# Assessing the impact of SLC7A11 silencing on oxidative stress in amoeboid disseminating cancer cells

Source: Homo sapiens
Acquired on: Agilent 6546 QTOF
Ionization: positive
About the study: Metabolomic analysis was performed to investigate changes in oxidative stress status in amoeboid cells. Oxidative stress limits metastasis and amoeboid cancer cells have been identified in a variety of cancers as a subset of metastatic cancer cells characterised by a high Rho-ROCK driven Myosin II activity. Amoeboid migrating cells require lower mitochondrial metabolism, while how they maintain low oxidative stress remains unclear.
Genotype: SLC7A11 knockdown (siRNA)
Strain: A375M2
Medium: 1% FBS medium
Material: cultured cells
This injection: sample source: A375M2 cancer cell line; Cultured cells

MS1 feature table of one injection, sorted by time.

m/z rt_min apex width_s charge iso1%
1026.426 12.42 1.7e4 14 2 120
1277.425 12.42 1.7e4 16 - -
945.751 12.42 1.6e4 7 - -
1485.748 12.42 1.6e4 9 - -
1024.328 12.42 1.5e4 9 - -
945.573 12.42 1.5e4 9 - -
1039.823 12.42 1.5e4 11 2 116
1159.571 12.42 1.5e4 12 3 109
929.302 12.42 1.5e4 12 - -
931.389 12.42 1.4e4 9 - -
945.662 12.42 1.4e4 12 - -
945.483 12.42 1.4e4 11 - -
1281.034 12.42 1.4e4 13 - -
933.751 12.42 1.4e4 7 - -
1043.921 12.42 1.4e4 11 2 77
1282.653 12.42 1.4e4 13 2 96
1304.526 12.42 1.4e4 12 2 92
1282.779 12.42 1.3e4 10 2 99
1304.896 12.42 1.3e4 11 2 95
1463.465 12.42 1.3e4 10 - -
1304.399 12.42 1.2e4 13 2 79
1044.117 12.42 1.2e4 12 2 76
1026.121 12.42 1.2e4 11 2 147
1138.035 12.42 1.2e4 14 3 283
945.942 12.42 1.2e4 15 - -
1143.023 12.42 1.2e4 7 - -
852.526 12.42 1.2e4 7 - -
1135.483 12.42 1.1e4 11 - -
1510.449 12.42 1.1e4 13 - -
1039.727 12.42 1.1e4 13 - -
1488.601 12.42 1.1e4 11 - -
1283.523 12.42 1.0e4 15 - -
1175.140 12.42 1.0e4 16 - -
1140.028 12.42 1.0e4 13 3 160
945.390 12.42 1.0e4 11 - -
1160.594 12.42 9.9e3 10 - -
947.478 12.42 9.8e3 10 - -
1045.914 12.42 9.8e3 9 2 91
1042.016 12.42 9.7e3 12 2 135
1022.030 12.42 9.3e3 18 - -
1028.822 12.42 9.2e3 7 - -
1177.683 12.42 9.1e3 15 - -
1028.417 12.42 9.0e3 10 - -
852.024 12.42 8.8e3 5 3 206
1463.310 12.42 8.7e3 9 - -
1175.243 12.42 8.7e3 11 - -
1304.268 12.42 8.6e3 10 2 201
1459.741 12.42 8.6e3 8 - -
1059.914 12.42 8.5e3 14 - -
1025.041 12.42 8.4e3 33 - -
1041.925 12.42 8.4e3 8 - -
1028.618 12.42 8.4e3 13 - -
1159.353 12.42 8.4e3 12 3 220
1488.745 12.42 8.3e3 9 - -
1179.578 12.42 8.2e3 13 - -
1177.797 12.42 8.2e3 13 - -
1329.766 12.42 8.2e3 13 - -
1286.029 12.42 8.2e3 9 - -
933.673 12.42 8.1e3 9 - -
1321.663 12.42 8.1e3 12 - -
1164.571 12.42 8.0e3 8 - -
1045.814 12.42 7.9e3 7 2 123
1324.651 12.42 7.3e3 15 - -
1324.778 12.42 7.0e3 12 - -
1286.150 12.42 7.0e3 6 - -
1180.125 12.42 7.0e3 5 - -
294.181 12.44 2.6e4 5 - -
1138.254 12.44 2.6e4 10 3 111
1135.589 12.44 2.4e4 12 3 320
1155.252 12.44 2.2e4 10 3 154
1460.613 12.44 2.2e4 10 - -
1040.127 12.44 2.2e4 11 - -
1039.927 12.44 2.0e4 12 2 81
1280.660 12.44 2.0e4 14 - -
1485.462 12.44 1.9e4 10 - -
1023.032 12.44 1.8e4 10 - -
852.195 12.44 1.8e4 10 - -
1302.654 12.44 1.7e4 12 - -
1138.494 12.44 1.7e4 7 - -
176.141 12.44 1.7e4 4 - -
1485.603 12.44 1.7e4 10 - -
1157.914 12.44 1.6e4 12 - -
1459.902 12.44 1.6e4 9 1 70
1042.226 12.44 1.6e4 12 2 64
1485.316 12.44 1.6e4 13 - -
1025.131 12.44 1.5e4 12 - -
1302.526 12.44 1.5e4 14 - -
947.571 12.44 1.5e4 12 - -
1485.619 12.44 1.5e4 8 - -
1042.121 12.44 1.5e4 10 2 74
1158.262 12.44 1.5e4 10 - -
1158.248 12.44 1.5e4 14 - -
1044.022 12.44 1.5e4 12 2 88
1280.285 12.44 1.5e4 11 2 125
1155.142 12.44 1.4e4 11 3 211
1140.582 12.44 1.4e4 15 3 130
322.176 12.44 1.4e4 4 - -
1278.556 12.44 1.4e4 13 - -
947.655 12.44 1.3e4 6 - -
933.020 12.44 1.3e4 9 - -
1025.234 12.44 1.3e4 12 - -
852.110 12.44 1.3e4 12 3 102
1485.170 12.44 1.3e4 9 - -
1304.769 12.44 1.3e4 16 2 112
932.028 12.44 1.3e4 10 - -
933.298 12.44 1.3e4 13 - -
1159.585 12.44 1.3e4 12 3 127
854.024 12.44 1.3e4 7 - -
1321.769 12.44 1.2e4 8 - -
350.166 12.44 1.2e4 4 - -
1322.022 12.44 1.2e4 12 - -
1300.398 12.44 1.2e4 8 - -
1460.889 12.44 1.2e4 13 - -
933.571 12.44 1.2e4 12 - -
1043.817 12.44 1.2e4 10 2 120
1159.465 12.44 1.2e4 11 3 156
854.108 12.44 1.2e4 12 - -
945.932 12.44 1.1e4 7 - -
1485.183 12.44 1.1e4 16 - -
947.752 12.44 1.1e4 11 - -
949.110 12.44 1.1e4 11 - -
933.116 12.44 1.1e4 12 - -
1023.130 12.44 1.1e4 10 - -
933.207 12.44 1.1e4 19 - -
1485.764 12.44 1.1e4 16 - -
1302.542 12.44 1.1e4 11 - -
1046.119 12.44 1.1e4 10 2 95
1159.814 12.44 1.1e4 9 - -
947.667 12.44 1.0e4 7 - -
1326.515 12.44 1.0e4 13 - -
1143.139 12.44 9.9e3 9 3 105
1028.432 12.44 9.8e3 7 - -
1028.522 12.44 9.7e3 12 2 100
1029.229 12.44 9.5e3 5 - -
1142.578 12.44 9.5e3 9 3 120
1463.179 12.44 9.5e3 8 - -
930.211 12.44 9.3e3 9 - -
1491.024 12.44 9.1e3 11 - -
1177.356 12.44 9.1e3 10 - -
1321.644 12.44 9.0e3 11 - -
1302.273 12.44 8.9e3 9 2 170
1307.398 12.44 8.5e3 9 - -
1322.040 12.44 8.4e3 15 - -
1184.127 12.44 7.9e3 14 - -
1179.686 12.44 7.7e3 10 - -
1062.220 12.44 7.5e3 7 - -
1059.718 12.44 7.3e3 11 - -
1044.038 12.44 7.3e3 9 - -
1060.017 12.44 7.3e3 9 - -
1490.744 12.44 7.1e3 10 - -
1061.614 12.44 7.1e3 7 - -
1460.182 12.46 2.5e4 13 - -
1460.040 12.46 2.3e4 13 - -
1024.428 12.46 2.0e4 10 2 136
930.030 12.46 1.9e4 12 - -
1485.332 12.46 1.6e4 6 - -
1140.139 12.46 1.5e4 12 1 78
930.121 12.46 1.5e4 14 - -
1026.538 12.46 1.5e4 12 2 63
1282.528 12.46 1.4e4 12 2 92
933.391 12.46 1.4e4 10 - -
1157.803 12.46 1.4e4 11 3 131
1283.271 12.46 1.2e4 7 - -
1044.219 12.46 1.2e4 15 2 70
1326.398 12.46 1.2e4 7 - -
1138.023 12.46 1.2e4 12 3 285
1282.402 12.46 1.2e4 14 2 140
1160.690 12.46 1.1e4 14 - -
1157.691 12.46 1.1e4 13 3 174
1162.468 12.46 1.0e4 9 - -
1175.125 12.46 9.5e3 15 - -
1302.394 12.46 9.3e3 22 2 112
1299.407 12.46 9.2e3 15 2 237
853.944 12.46 9.0e3 13 3 109
1162.348 12.46 8.8e3 16 - -
1277.280 12.46 8.8e3 6 - -
1140.265 12.46 8.2e3 10 - -
1044.232 12.46 8.1e3 7 2 105
1136.802 12.46 7.8e3 15 - -
1165.349 12.46 7.5e3 10 - -
226.250 12.47 2.0e4 5 - -
1304.651 12.47 1.5e4 8 1 48
1027.128 12.47 1.3e4 13 - -
1160.361 12.47 1.3e4 11 - -
933.481 12.47 1.3e4 12 - -
1155.932 12.47 1.2e4 12 - -
1143.243 12.47 1.2e4 10 - -
1044.427 12.47 1.1e4 15 - -
1299.544 12.47 1.1e4 14 2 126
1043.830 12.47 1.1e4 12 2 135
1162.800 12.47 9.4e3 12 - -
1135.470 12.47 8.8e3 13 - -
1326.638 12.47 8.8e3 11 - -
1488.460 12.47 8.7e3 9 - -
1177.575 12.47 8.7e3 13 - -
1181.795 12.47 8.1e3 8 - -
1044.127 12.47 7.9e3 20 - -
1179.467 12.47 7.8e3 14 - -
1140.249 12.49 1.5e4 13 - -
1060.025 12.49 9.1e3 10 - -
